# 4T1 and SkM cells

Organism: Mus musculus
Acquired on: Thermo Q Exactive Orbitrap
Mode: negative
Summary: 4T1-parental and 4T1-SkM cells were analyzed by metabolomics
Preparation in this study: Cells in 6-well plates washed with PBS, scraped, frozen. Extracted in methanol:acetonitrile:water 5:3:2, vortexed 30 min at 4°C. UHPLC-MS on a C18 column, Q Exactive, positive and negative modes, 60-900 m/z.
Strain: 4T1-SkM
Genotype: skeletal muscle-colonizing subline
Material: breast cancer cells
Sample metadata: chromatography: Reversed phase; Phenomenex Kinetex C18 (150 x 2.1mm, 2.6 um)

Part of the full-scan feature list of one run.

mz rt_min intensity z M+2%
158.892 3.98 5.5e4 - -
176.894 3.98 8.4e3 - -
357.155 3.98 7.6e3 - -
190.014 3.98 4.4e3 - -
232.979 3.99 2.6e4 - -
82.953 4.00 2.3e4 - -
147.019 4.00 7.0e3 - -
315.894 4.00 5.6e3 - -
140.070 4.00 5.1e3 - -
184.954 4.00 4.9e3 - -
149.023 4.01 3.5e3 - -
296.820 4.02 7.4e4 1 -
372.808 4.02 2.3e4 - -
297.828 4.02 1.5e4 - -
125.899 4.02 1.0e4 - -
339.002 4.02 8.6e3 - -
290.945 4.02 5.4e3 - -
128.979 4.02 3.7e3 - -
296.829 4.02 6.7e4 - -
141.984 4.02 2.1e4 - -
172.141 4.02 4.7e3 - -
199.108 4.02 3.9e3 - -
192.957 4.02 3.2e3 - -
158.949 4.03 9.6e3 - -
169.122 4.03 4.2e3 - -
219.858 4.04 3.5e3 - -
292.837 4.05 6.9e4 1 -
199.850 4.05 1.4e4 - -
215.859 4.05 1.2e4 - -
219.030 4.05 7.7e3 - -
373.808 4.05 7.2e3 - -
261.025 4.05 6.9e3 - -
232.939 4.05 5.8e3 - -
153.055 4.06 4.4e3 - -
274.906 4.06 3.4e3 - -
214.859 4.07 9.4e4 - -
276.820 4.07 9.1e3 - -
163.039 4.07 4.8e3 - -
172.097 4.07 4.0e3 - -
192.926 4.07 3.9e3 - -
